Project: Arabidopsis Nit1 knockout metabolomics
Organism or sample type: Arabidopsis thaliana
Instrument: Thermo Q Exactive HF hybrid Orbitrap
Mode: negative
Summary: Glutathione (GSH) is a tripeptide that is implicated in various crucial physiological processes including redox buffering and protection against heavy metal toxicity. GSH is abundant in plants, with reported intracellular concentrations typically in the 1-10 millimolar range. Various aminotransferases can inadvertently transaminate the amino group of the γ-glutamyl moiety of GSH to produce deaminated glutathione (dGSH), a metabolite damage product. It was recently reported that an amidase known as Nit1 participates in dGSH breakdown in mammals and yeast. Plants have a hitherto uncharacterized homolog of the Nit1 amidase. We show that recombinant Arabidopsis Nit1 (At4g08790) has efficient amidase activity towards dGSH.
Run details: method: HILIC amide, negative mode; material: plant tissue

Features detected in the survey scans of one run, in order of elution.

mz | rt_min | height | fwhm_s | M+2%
503.2100 | 8.40 | 9.5e5 | 2 | -
252.0837 | 8.41 | 7.1e5 | 4 | -
171.0767 | 8.41 | 6.3e5 | 3 | -
274.0658 | 8.41 | 6.1e5 | 3 | -
257.0755 | 8.41 | 3.1e5 | 3 | -
164.0378 | 8.42 | 7.0e5 | 3 | -
217.9914 | 8.42 | 3.7e5 | 3 | -
146.9649 | 8.43 | 8.2e5 | 4 | -
300.0573 | 8.44 | 1.1e6 | 2 | -
203.1032 | 8.44 | 1.0e6 | 3 | -
230.0391 | 8.44 | 6.9e5 | 2 | -
374.0941 | 8.44 | 5.7e5 | 2 | -
247.0935 | 8.44 | 5.7e5 | 4 | -
190.0714 | 8.44 | 4.8e5 | 2 | -
332.0836 | 8.44 | 2.9e5 | 1 | -
292.0674 | 8.44 | 2.6e5 | 4 | -
128.9585 | 8.44 | 2.5e5 | 3 | -
364.0889 | 8.44 | 2.4e5 | 12 | -
587.1605 | 8.45 | 7.0e5 | 2 | -
319.0912 | 8.45 | 5.2e5 | 2 | -
419.1312 | 8.45 | 2.6e5 | 2 | -
229.0826 | 8.45 | 2.5e5 | 2 | -
487.1784 | 8.46 | 1.1e6 | 3 | -
457.1678 | 8.46 | 5.4e5 | 2 | -
164.0706 | 8.46 | 5.4e5 | 3 | -
208.0574 | 8.46 | 5.0e5 | 3 | -
78.9575 | 8.46 | 2.5e5 | 2 | -
242.0798 | 8.46 | 1.7e6 | 3 | -
147.2175 | 8.46 | 7.8e5 | 5 | -
142.9510 | 8.46 | 7.7e5 | 3 | -
459.1837 | 8.46 | 7.4e5 | 3 | -
502.1468 | 8.46 | 6.4e5 | 2 | -
491.0939 | 8.46 | 2.9e5 | 1 | -
132.0291 | 8.46 | 2.5e5 | 2 | -
329.0869 | 8.47 | 5.3e5 | 4 | -
213.0488 | 8.47 | 5.0e5 | 5 | -
659.2681 | 8.47 | 4.1e5 | 2 | -
109.0395 | 8.48 | 3.1e6 | 3 | -
71.0124 | 8.48 | 1.7e6 | 5 | -
61.2604 | 8.48 | 1.6e6 | 2 | -
147.2192 | 8.48 | 1.3e6 | 3 | -
142.9495 | 8.48 | 1.1e6 | 3 | -
61.2614 | 8.48 | 8.1e5 | 2 | -
167.0436 | 8.48 | 7.5e5 | 3 | -
152.9948 | 8.48 | 4.3e5 | 2 | -
110.9841 | 8.48 | 4.1e5 | 4 | -
165.0009 | 8.48 | 3.7e5 | 3 | -
194.0486 | 8.48 | 3.6e5 | 2 | -
182.9861 | 8.48 | 2.5e5 | 3 | -
101.0708 | 8.48 | 2.3e6 | 3 | -
144.5812 | 8.48 | 1.9e6 | 3 | -
89.0231 | 8.48 | 1.8e6 | 5 | -
230.0127 | 8.48 | 1.8e6 | 2 | -
145.5418 | 8.48 | 1.7e6 | 2 | -
125.0345 | 8.48 | 1.4e6 | 3 | -
237.0437 | 8.48 | 1.2e6 | 4 | -
84.0441 | 8.48 | 9.9e5 | 2 | -
117.0181 | 8.48 | 6.0e5 | 3 | -
116.0341 | 8.49 | 3.3e6 | 2 | -
98.0235 | 8.49 | 2.0e6 | 3 | -
381.0789 | 8.50 | 3.5e6 | 2 | -
436.0863 | 8.50 | 6.2e5 | 2 | -
84.2707 | 8.50 | 6.1e5 | 2 | -
245.0335 | 8.51 | 3.4e6 | 3 | 6
187.0718 | 8.51 | 2.9e6 | 3 | -
84.2691 | 8.51 | 1.1e6 | 2 | -
72.0077 | 8.52 | 3.6e6 | 1 | -
366.0903 | 8.52 | 3.0e6 | 2 | -
115.0137 | 8.52 | 2.6e6 | 2 | -
432.1502 | 8.52 | 1.2e6 | 2 | -
232.9793 | 8.52 | 1.2e6 | 3 | -
421.0980 | 8.52 | 1.2e6 | 3 | -
231.0611 | 8.52 | 5.6e5 | 4 | -
225.0037 | 8.52 | 5.3e5 | 5 | -
608.2055 | 8.52 | 3.3e5 | 2 | -
389.0580 | 8.53 | 6.1e5 | 4 | -
232.9314 | 8.53 | 5.3e5 | 5 | -
417.0668 | 8.53 | 3.1e5 | 2 | -
407.1168 | 8.53 | 2.5e5 | 2 | -
133.0374 | 8.53 | 9.6e5 | 2 | -
274.9729 | 8.53 | 6.9e5 | 2 | -
367.0744 | 8.53 | 5.6e5 | 3 | -
309.0689 | 8.53 | 2.9e5 | 2 | -
157.0357 | 8.53 | 2.8e5 | 2 | -
367.0519 | 8.53 | 2.7e5 | 5 | -
90.0314 | 8.53 | 2.5e5 | 3 | -
158.0198 | 8.54 | 2.6e6 | 3 | -
341.0952 | 8.54 | 1.5e6 | 3 | -
385.1216 | 8.54 | 1.5e6 | 3 | -
87.7752 | 8.54 | 1.2e6 | 3 | -
291.0696 | 8.54 | 1.1e6 | 3 | -
355.1109 | 8.54 | 6.6e5 | 2 | -
87.7769 | 8.54 | 5.9e5 | 3 | -
383.1057 | 8.54 | 4.6e5 | 3 | -
214.9863 | 8.54 | 3.7e5 | 3 | -
118.9974 | 8.54 | 3.2e5 | 3 | -
172.0219 | 8.54 | 3.0e5 | 3 | -
291.0469 | 8.54 | 2.5e5 | 3 | -
176.0434 | 8.55 | 2.6e6 | 3 | -
129.0182 | 8.55 | 2.4e6 | 5 | -
275.0411 | 8.55 | 2.2e6 | 5 | -
221.0299 | 8.55 | 2.1e6 | 5 | -
238.0427 | 8.55 | 1.9e6 | 4 | -
188.0558 | 8.55 | 1.3e6 | 5 | -
237.0437 | 8.55 | 1.2e6 | 5 | -
87.0075 | 8.55 | 1.1e6 | 5 | -
234.0253 | 8.55 | 1.1e6 | 5 | -
96.9683 | 8.55 | 8.6e5 | 8 | -
301.0202 | 8.55 | 8.5e5 | 5 | -
353.0364 | 8.55 | 7.9e5 | 5 | -
202.0351 | 8.55 | 7.4e5 | 6 | -
168.9899 | 8.55 | 7.3e5 | 3 | -
345.0455 | 8.55 | 7.2e5 | 2 | -
273.0248 | 8.55 | 6.7e5 | 3 | -
117.0182 | 8.55 | 6.6e5 | 7 | -
319.0308 | 8.55 | 6.0e5 | 5 | -
75.0074 | 8.55 | 6.0e5 | 3 | -
233.0301 | 8.55 | 5.7e5 | 6 | -
145.0132 | 8.55 | 5.7e5 | 3 | -
218.0668 | 8.55 | 4.9e5 | 2 | -
133.0207 | 8.55 | 4.8e5 | 5 | -
173.0083 | 8.55 | 4.7e5 | 10 | -
103.0025 | 8.55 | 4.7e5 | 2 | -
204.0508 | 8.55 | 4.7e5 | 5 | -
165.0779 | 8.55 | 4.2e5 | 7 | -
549.1388 | 8.55 | 3.5e5 | 3 | -
419.0473 | 8.55 | 3.5e5 | 3 | -
413.0988 | 8.55 | 3.3e5 | 2 | -
99.0075 | 8.55 | 3.3e5 | 2 | -
371.1058 | 8.55 | 3.1e5 | 2 | -
271.0572 | 8.55 | 3.1e5 | 5 | -
362.0369 | 8.55 | 2.9e5 | 3 | -
232.0460 | 8.55 | 2.9e5 | 5 | -
261.0253 | 8.55 | 2.7e5 | 3 | -
96.9589 | 8.55 | 2.5e5 | 3 | -
373.0839 | 8.55 | 2.5e6 | 4 | -
197.9893 | 8.55 | 6.2e5 | 2 | -
265.0567 | 8.55 | 5.4e5 | 5 | -
276.0361 | 8.55 | 4.9e5 | 6 | -
291.0360 | 8.55 | 3.6e5 | 5 | -
343.9949 | 8.55 | 3.5e5 | 4 | -
247.0461 | 8.55 | 3.3e5 | 3 | -
261.0728 | 8.55 | 2.9e5 | 6 | -
131.0339 | 8.56 | 2.4e6 | 2 | -
131.0450 | 8.56 | 1.0e6 | 1 | -
217.0826 | 8.56 | 4.9e5 | 3 | -
244.9632 | 8.56 | 4.9e5 | 2 | -
302.0721 | 8.56 | 3.8e5 | 2 | -
281.0878 | 8.56 | 3.6e5 | 3 | -
284.0414 | 8.57 | 3.6e5 | 4 | -
455.0973 | 8.57 | 3.5e5 | 4 | -
219.0505 | 8.57 | 3.3e5 | 5 | -
390.0979 | 8.57 | 2.6e5 | 2 | -
72.0077 | 8.57 | 2.0e6 | 5 | -
163.0239 | 8.57 | 1.5e6 | 17 | -
132.9848 | 8.57 | 9.6e5 | 11 | -
404.1047 | 8.57 | 6.8e5 | 4 | -
260.0250 | 8.57 | 6.3e5 | 2 | -
517.1640 | 8.57 | 6.1e5 | 5 | -
233.0777 | 8.57 | 5.1e5 | 3 | -
197.0546 | 8.57 | 2.5e5 | 3 | -
332.0835 | 8.58 | 1.3e6 | 3 | -
132.9865 | 8.58 | 7.1e5 | 7 | -
241.0465 | 8.58 | 6.2e5 | 6 | -
216.0234 | 8.59 | 5.8e5 | 2 | -
445.1426 | 8.59 | 3.7e5 | 3 | -
345.0570 | 8.59 | 2.7e5 | 2 | -
148.0605 | 8.59 | 1.5e6 | 3 | -
401.1415 | 8.59 | 1.2e6 | 2 | -
133.0074 | 8.59 | 1.0e6 | 5 | -
329.0828 | 8.59 | 8.7e5 | 3 | -
100.9324 | 8.59 | 5.8e5 | 13 | -
254.9816 | 8.59 | 5.7e5 | 2 | -
269.0879 | 8.59 | 4.9e5 | 2 | -
110.9841 | 8.59 | 3.9e5 | 3 | -
437.1171 | 8.59 | 3.5e5 | 2 | -
133.0190 | 8.60 | 1.1e6 | 10 | -
72.9917 | 8.60 | 6.6e5 | 8 | -
248.0234 | 8.60 | 4.1e5 | 3 | -
269.0274 | 8.60 | 3.6e5 | 3 | -
238.0754 | 8.60 | 3.6e5 | 5 | -
271.9744 | 8.60 | 3.4e5 | 3 | -
168.9703 | 8.60 | 3.0e5 | 3 | -
86.0234 | 8.60 | 2.8e5 | 3 | -
133.0229 | 8.60 | 2.5e5 | 6 | -
111.0188 | 8.61 | 1.4e6 | 3 | -
70.0285 | 8.61 | 1.2e6 | 3 | -
301.0557 | 8.61 | 1.0e6 | 3 | -
129.2313 | 8.61 | 5.9e5 | 2 | -
132.8969 | 8.61 | 5.9e5 | 2 | -
71.0237 | 8.61 | 4.5e5 | 2 | -
194.0413 | 8.61 | 4.3e5 | 3 | -
439.1173 | 8.61 | 4.1e5 | 2 | -
96.0078 | 8.61 | 4.0e5 | 2 | -
87.0551 | 8.61 | 3.6e5 | 2 | -
132.0425 | 8.62 | 3.7e6 | 2 | -
473.1628 | 8.62 | 3.3e6 | 3 | -
186.0513 | 8.62 | 1.1e6 | 3 | -
266.0706 | 8.62 | 1.1e6 | 4 | -
199.0331 | 8.62 | 4.1e5 | 3 | -
